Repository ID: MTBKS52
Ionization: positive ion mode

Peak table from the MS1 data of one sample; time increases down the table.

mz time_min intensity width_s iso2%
537.531 15.98 2.8e1 6 -
637.657 15.98 2.6e1 5 -
535.498 15.98 2.2e1 9 -
601.555 15.98 2.2e1 4 -
494.488 15.98 2.1e1 3 -
100.014 15.98 1.9e1 8 -
657.621 15.98 1.7e1 3 -
101.014 15.98 1.1e1 6 -
616.582 15.99 4.5e1 4 -
602.575 15.99 3.8e1 4 -
650.671 15.99 3.8e1 9 -
603.566 15.99 2.9e1 8 -
520.505 15.99 2.6e1 4 -
649.636 15.99 2.2e1 4 -
136.028 15.99 1.8e1 2 -
647.648 16.00 2.5e1 4 -
245.895 16.00 2.4e1 7 -
482.473 16.00 2.2e1 4 -
513.528 16.00 1.6e1 6 -
493.462 16.00 1.3e1 5 -
275.278 16.01 4.6e1 3 -
688.686 16.01 3.1e1 5 -
581.592 16.01 2.9e1 5 -
609.624 16.01 2.8e1 6 -
410.243 16.01 2.3e1 4 -
584.609 16.01 2.2e1 10 -
928.229 16.01 1.7e1 5 -
295.298 16.01 9.1e0 3 -
590.576 16.02 5.4e1 7 -
618.606 16.02 5.1e1 4 -
653.698 16.02 1.6e1 5 -
712.698 16.02 1.1e1 4 -
648.645 16.02 4.4e1 9 -
642.596 16.02 3.5e1 11 -
579.580 16.02 3.4e1 10 -
607.604 16.02 3.1e1 6 -
182.197 16.02 2.6e1 8 -
563.535 16.02 2.3e1 5 -
200.171 16.03 5.9e1 3 -
604.582 16.03 4.3e1 6 -
406.346 16.03 4.2e1 4 -
574.539 16.03 3.1e1 4 -
583.607 16.03 2.5e1 5 -
615.578 16.03 2.3e1 5 -
651.668 16.03 2.1e1 6 -
498.493 16.03 2.1e1 3 -
518.487 16.03 1.5e1 6 -
644.638 16.04 3.5e1 6 -
565.553 16.04 3.1e1 4 -
146.988 16.04 2.9e1 3 -
628.593 16.04 2.8e1 8 -
661.643 16.04 2.5e1 8 -
546.514 16.04 2.4e1 5 -
528.569 16.04 1.8e1 4 -
660.653 16.05 3.7e1 7 -
525.530 16.05 3.2e1 6 -
595.602 16.05 3.1e1 8 -
575.539 16.05 2.4e1 6 -
675.684 16.05 2.3e1 7 -
673.635 16.05 1.7e1 6 -
170.097 16.05 1.3e1 6 -
483.484 16.05 1.2e1 8 -
582.598 16.06 5.5e1 7 -
427.355 16.06 4.0e1 4 -
551.546 16.06 2.9e1 5 -
609.615 16.06 2.9e1 12 -
704.728 16.06 2.8e1 5 -
103.961 16.06 2.4e1 14 -
694.716 16.06 1.7e1 3 -
383.326 16.07 5.9e1 3 -
552.558 16.07 5.8e1 15 -
579.575 16.07 4.2e1 12 -
512.536 16.07 3.6e1 3 -
614.569 16.07 3.2e1 4 -
670.651 16.07 2.6e1 8 -
539.542 16.07 2.4e1 2 -
689.679 16.07 2.0e1 3 -
506.485 16.07 1.5e1 5 -
650.664 16.08 4.4e1 7 -
646.637 16.08 4.2e1 4 -
577.570 16.08 3.4e1 3 -
570.588 16.08 2.3e1 4 -
514.538 16.08 1.7e1 3 -
484.493 16.08 1.6e1 4 -
497.477 16.08 1.1e1 2 -
622.629 16.08 5.9e1 4 -
649.662 16.08 2.8e1 6 -
224.003 16.08 2.6e1 6 -
718.718 16.08 2.2e1 5 -
521.480 16.08 2.0e1 3 -
591.569 16.09 3.8e1 13 -
574.552 16.09 2.9e1 5 -
103.961 16.09 2.3e1 6 -
547.509 16.09 1.2e1 5 -
711.689 16.09 9.1e0 3 -
536.529 16.10 5.2e1 30 -
143.964 16.10 4.7e1 4 -
603.576 16.10 3.1e1 11 -
141.002 16.10 2.3e1 8 -
571.502 16.10 1.4e1 6 -
524.524 16.11 4.7e1 3 -
111.526 16.11 2.9e1 5 -
656.619 16.11 2.3e1 5 -
140.999 16.12 2.6e1 6 -
642.621 16.12 2.5e1 4 -
527.536 16.12 1.9e1 4 -
284.918 16.12 1.7e1 6 -
547.496 16.12 1.6e1 4 -
100.018 16.12 1.4e1 10 -
663.482 16.12 1.2e1 4 -
648.648 16.13 5.1e1 4 -
522.510 16.13 2.9e1 6 -
716.715 16.13 2.4e1 2 -
551.535 16.13 2.4e1 8 -
616.589 16.13 3.9e1 12 -
678.683 16.13 3.3e1 6 -
614.571 16.13 3.0e1 5 -
724.677 16.13 1.6e1 5 -
731.733 16.13 1.2e1 4 -
568.587 16.14 5.5e1 21 -
662.667 16.14 3.5e1 8 -
539.548 16.14 2.7e1 9 -
663.664 16.14 2.4e1 4 -
113.017 16.14 1.7e1 6 -
223.994 16.14 1.7e1 4 -
562.539 16.15 4.9e1 13 -
676.686 16.15 3.0e1 4 -
644.623 16.15 2.8e1 4 -
546.497 16.15 2.4e1 6 -
586.539 16.15 2.0e1 4 -
585.525 16.15 1.4e1 4 -
720.770 16.15 1.3e1 5 -
479.443 16.15 9.1e0 6 -
622.636 16.16 5.8e1 9 -
604.590 16.16 5.1e1 10 -
184.992 16.16 4.7e1 7 -
250.184 16.16 4.0e1 6 -
666.686 16.16 3.5e1 3 -
672.655 16.16 3.1e1 4 -
615.576 16.16 2.2e1 5 -
549.520 16.16 2.1e1 3 -
529.563 16.16 1.1e1 5 -
554.570 16.17 5.2e1 20 -
618.609 16.17 5.1e1 4 -
616.594 16.17 4.1e1 7 -
339.347 16.17 3.0e1 5 -
526.534 16.17 2.8e1 3 -
182.198 16.17 2.2e1 4 -
484.506 16.17 1.3e1 3 -
301.298 16.18 5.3e1 3 -
596.626 16.18 4.8e1 4 -
623.653 16.18 3.0e1 5 -
635.627 16.18 2.8e1 4 -
512.532 16.18 2.7e1 3 -
503.448 16.18 8.1e0 4 -
582.605 16.19 5.6e1 10 -
646.643 16.19 3.3e1 4 -
536.537 16.19 3.0e1 5 -
572.516 16.19 2.2e1 4 -
561.521 16.19 1.8e1 4 -
528.560 16.19 1.8e1 8 -
636.649 16.19 5.0e1 9 -
602.570 16.19 4.4e1 19 -
111.526 16.19 2.4e1 2 -
661.655 16.19 2.3e1 6 -
654.599 16.19 1.8e1 6 -
522.504 16.20 3.1e1 4 -
542.574 16.20 2.3e1 8 -
141.003 16.20 2.1e1 10 -
699.644 16.20 1.8e1 8 -
667.686 16.20 1.5e1 3 -
472.496 16.20 8.1e0 3 -
610.628 16.21 4.6e1 6 -
688.676 16.21 3.1e1 10 -
617.596 16.21 2.5e1 5 -
665.668 16.21 2.0e1 3 -
716.714 16.21 1.8e1 8 -
684.637 16.21 1.7e1 4 -
521.501 16.21 1.7e1 6 -
115.968 16.21 8.8e0 3 -
608.620 16.22 5.8e1 15 -
632.618 16.22 5.1e1 16 -
660.660 16.22 3.4e1 8 -
603.564 16.22 2.8e1 7 -
647.625 16.22 2.8e1 9 -
600.562 16.22 2.5e1 6 -
339.352 16.22 1.8e1 4 -
715.681 16.22 1.4e1 6 -
634.632 16.23 4.9e1 29 -
674.656 16.23 3.1e1 7 -
560.520 16.23 3.0e1 8 -
534.503 16.23 2.7e1 5 -
704.699 16.23 2.6e1 10 -
111.524 16.23 2.0e1 12 -
590.577 16.24 4.8e1 15 -
551.544 16.24 3.0e1 8 -
559.494 16.24 1.8e1 4 -
186.986 16.24 1.6e1 4 -
550.538 16.24 3.9e1 3 -
141.966 16.24 3.2e1 5 -
